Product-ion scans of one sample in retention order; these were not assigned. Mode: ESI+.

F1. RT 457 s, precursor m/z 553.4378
263.207;0.05
312.165;0.05
313.178;1.00
314.186;0.22
463.255;0.06
550.622;0.07
551.354;0.06

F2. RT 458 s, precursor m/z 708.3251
315.053;0.05
317.041;0.09
333.040;0.05
365.828;0.04
385.095;0.06
417.124;0.06
435.115;0.10
559.389;0.04
568.973;0.05
595.114;0.05
651.206;0.07
653.193;0.05
667.231;1.00
668.232;0.29
669.230;0.41
670.227;0.08

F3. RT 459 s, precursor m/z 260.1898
130.075;0.24
132.050;0.18
133.048;0.16
146.064;0.30
147.071;0.48
159.071;0.11
163.064;0.15
175.067;1.00
176.073;0.18
184.082;0.18
186.056;0.17
187.092;0.18
187.994;0.11
188.071;0.36
189.080;0.19
198.117;0.15
212.788;0.28
258.146;0.20

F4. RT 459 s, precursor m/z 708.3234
333.074;0.08
343.060;0.07
383.093;0.09
385.083;0.10
400.101;0.04
433.121;0.06
435.122;0.05
461.053;0.07
463.061;0.08
590.291;0.05
595.147;0.04
611.172;0.08
651.201;0.14
652.206;0.05
653.223;0.06
667.236;1.00
668.237;0.25
669.232;0.44
670.228;0.06
671.222;0.05
685.232;0.10
687.252;0.05

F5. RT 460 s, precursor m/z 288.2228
118.056;0.11
132.072;0.14
146.060;0.35
147.067;0.07
158.064;0.08
159.074;0.16
172.086;0.07
174.094;0.09
174.970;0.06
175.067;0.46
176.068;0.22
177.076;0.07
186.058;0.73
186.999;0.08
187.104;0.30
188.073;0.24
198.090;0.11
202.084;0.07
203.028;0.10
268.179;0.09
270.187;0.11
286.185;1.00

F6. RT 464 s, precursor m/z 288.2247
146.064;0.20
147.072;0.10
158.065;0.09
160.082;0.10
172.082;0.09
174.053;0.10
175.064;0.74
186.059;0.68
189.080;0.11
242.162;0.10
286.028;0.06
286.183;1.00

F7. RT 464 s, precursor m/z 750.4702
253.075;0.07
304.979;0.06
439.159;0.06
441.326;0.04
465.223;0.04
487.178;0.05
617.494;0.11
639.277;0.05
693.331;0.09
695.345;0.11
706.504;0.04
709.378;1.00
710.374;0.43
711.382;0.48
712.387;0.09
748.658;0.04

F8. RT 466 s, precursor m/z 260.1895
118.063;0.21
146.058;0.43
147.072;0.26
148.074;0.19
159.068;0.53
162.056;0.17
175.064;1.00
176.068;0.19
186.053;0.58
188.073;0.33
189.077;0.24
190.098;0.19
200.114;0.19
202.075;0.18
258.206;0.35

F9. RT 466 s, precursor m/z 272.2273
144.083;0.18
151.075;0.23
155.065;0.19
159.071;1.00
160.079;0.18
168.083;0.17
172.073;0.39
174.094;0.23
184.085;0.42
185.085;0.36
186.087;0.14
188.064;0.19
270.185;0.72
270.324;0.15

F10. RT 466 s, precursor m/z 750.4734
385.159;0.05
504.199;0.07
631.428;0.06
632.445;0.04
693.346;0.19
695.331;0.06
709.380;1.00
710.380;0.42
711.384;0.31
712.373;0.19
713.364;0.05
728.011;0.08

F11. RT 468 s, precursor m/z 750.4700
258.149;0.05
269.098;0.06
271.078;0.06
279.102;0.04
323.164;0.05
333.092;0.08
351.071;0.06
445.149;0.04
487.141;0.05
521.220;0.12
617.521;0.05
653.316;0.08
655.281;0.05
677.328;0.04
693.338;0.07
694.339;0.08
695.340;0.06
709.375;1.00
710.378;0.43
711.375;0.47
712.371;0.16
712.528;0.07

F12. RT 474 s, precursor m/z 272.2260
120.052;0.24
130.065;0.25
159.061;0.48
160.073;0.26
170.064;0.26
172.078;0.65
173.084;0.17
175.063;0.23
184.080;0.76
185.090;0.59
186.079;0.30
188.069;0.30
198.088;0.46
269.109;0.18
270.182;1.00

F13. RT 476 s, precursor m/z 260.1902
134.065;0.17
146.062;0.26
147.071;0.31
159.068;0.48
162.048;0.15
172.073;0.16
175.066;1.00
176.066;0.52
186.092;0.38
186.181;0.14
243.115;0.19
258.150;0.21

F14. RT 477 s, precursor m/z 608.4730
265.981;0.55
285.012;0.76
314.266;0.55
318.825;1.00
333.059;0.63
373.170;0.74
374.168;0.63
506.205;0.58
566.288;0.55
576.894;0.79
605.378;0.97

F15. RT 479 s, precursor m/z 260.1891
146.065;0.14
147.067;0.24
148.074;0.24
159.068;0.21
172.082;0.19
175.063;1.00
176.071;0.47
186.063;0.15
188.091;0.16
200.078;0.17
241.260;0.18
258.150;0.21

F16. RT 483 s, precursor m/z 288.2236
106.090;0.24
130.066;0.20
144.053;0.20
146.064;0.13
147.068;0.30
159.071;0.17
161.060;0.24
162.054;0.20
175.062;0.45
176.072;0.19
186.056;0.33
187.070;0.15
188.069;0.13
189.076;0.13
198.099;0.23
200.105;0.13
203.092;0.18
220.112;0.16
243.174;0.19
244.260;0.16
270.215;0.26
286.185;1.00

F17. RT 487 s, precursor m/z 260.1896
130.066;0.15
146.070;0.17
147.068;0.16
158.073;0.11
159.068;0.17
175.064;1.00
176.075;0.13
186.055;0.12
188.065;0.12
189.098;0.13
202.085;0.14
258.151;0.11

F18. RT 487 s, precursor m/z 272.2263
143.076;0.32
159.070;1.00
160.075;0.19
172.080;0.59
174.095;0.16
184.080;0.50
185.084;0.13
186.100;0.27
188.074;0.21
198.091;0.45
224.131;0.16
270.187;0.46

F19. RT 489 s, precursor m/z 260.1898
108.952;0.18
134.073;0.20
144.046;0.30
146.060;0.24
147.083;0.30
158.057;0.36
159.068;0.35
172.074;0.13
175.066;1.00
176.074;0.15
186.053;0.55
187.053;0.16
188.070;0.23
189.081;0.14

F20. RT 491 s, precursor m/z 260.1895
132.124;0.26
147.068;0.26
158.057;0.28
159.071;0.89
162.057;0.38
174.053;0.32
175.065;1.00
176.061;0.43
186.063;0.34
188.073;0.25
189.078;0.58
241.074;0.29
245.158;0.38
258.186;0.30

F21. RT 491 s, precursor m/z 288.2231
146.061;0.22
147.068;0.26
158.061;0.24
159.085;0.21
167.078;0.14
172.074;0.26
175.061;0.59
183.168;0.18
184.075;0.16
185.088;0.15
186.056;0.59
187.062;0.33
188.074;0.19
200.079;0.14
201.081;0.19
202.094;0.24
240.144;0.17
286.184;1.00
286.285;0.19

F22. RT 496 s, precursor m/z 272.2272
159.069;0.77
160.083;0.26
172.081;0.80
173.071;0.20
183.073;0.34
184.080;1.00
185.084;0.48
186.087;0.29
198.104;0.18
199.106;0.33
213.105;0.17
270.185;0.58

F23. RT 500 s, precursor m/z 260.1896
146.064;0.17
159.064;0.19
175.066;1.00
176.073;0.19
186.086;0.23
188.071;0.21
189.083;0.17
203.100;0.19
214.129;0.17
245.117;0.13
258.155;0.14

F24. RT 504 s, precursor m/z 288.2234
91.058;0.07
116.049;0.16
119.076;0.14
146.064;0.18
147.063;0.14
148.073;0.13
164.074;0.09
174.052;0.09
175.066;0.15
176.076;0.10
185.086;0.14
186.056;0.55
187.060;0.42
192.062;0.09
198.080;0.11
199.104;0.10
201.079;0.13
202.085;0.12
226.119;0.11
286.180;1.00

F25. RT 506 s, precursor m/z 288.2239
130.065;0.08
146.065;0.11
147.075;0.11
159.065;0.28
161.043;0.08
162.064;0.09
173.094;0.08
175.063;1.00
176.070;0.17
179.066;0.09
184.073;0.09
186.056;0.52
187.060;0.08
188.071;0.16
189.079;0.14
190.080;0.08
198.098;0.10
199.113;0.09
215.099;0.08
226.119;0.12
261.158;0.11
286.181;0.73

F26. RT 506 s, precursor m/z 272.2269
130.058;0.13
144.052;0.11
159.070;0.54
160.078;0.15
168.086;0.07
172.082;0.33
173.086;0.09
184.078;0.56
185.083;0.32
186.096;0.39
188.069;0.13
198.098;0.17
255.106;0.13
270.188;1.00

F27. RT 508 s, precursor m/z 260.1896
93.064;0.10
146.060;0.13
147.076;0.11
158.067;0.27
159.071;0.08
175.065;1.00
186.086;0.14
187.078;0.10
188.082;0.21
189.080;0.10
190.080;0.12
202.093;0.10
214.138;0.10
228.089;0.10
242.162;0.10
258.154;0.10

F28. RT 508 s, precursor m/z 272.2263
159.069;0.45
160.074;0.28
168.075;0.20
172.082;0.33
173.086;0.22
176.068;0.36
184.082;0.70
185.086;0.19
186.089;0.25
199.096;0.15
201.107;0.16
208.063;0.14
242.142;0.18
254.099;0.11
269.862;0.12
270.185;1.00

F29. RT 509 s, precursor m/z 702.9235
90.979;0.15
91.973;0.09
158.964;0.19
189.141;0.08
226.953;1.00
294.940;0.08
362.927;0.06
365.257;0.07
430.915;0.05
448.329;0.08
565.105;0.08
660.530;0.06
701.418;0.05

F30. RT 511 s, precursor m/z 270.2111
158.193;0.26
159.069;1.00
168.079;0.26
172.078;0.21
185.086;0.82
186.097;0.89
212.101;0.21

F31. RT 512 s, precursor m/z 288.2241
103.099;0.21
110.073;0.23
146.062;0.39
147.061;0.28
148.077;0.20
175.069;0.52
186.063;0.37
188.071;0.55
190.082;0.24
198.101;0.56
202.095;0.17
215.093;0.24
227.206;0.18
271.197;0.20
273.131;0.22
286.183;1.00

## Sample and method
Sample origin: Pseudomonas aeruginosa
Acquired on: microTOF LC
Run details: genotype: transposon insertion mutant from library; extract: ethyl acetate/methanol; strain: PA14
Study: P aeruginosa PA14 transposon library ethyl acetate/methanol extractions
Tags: proteomics
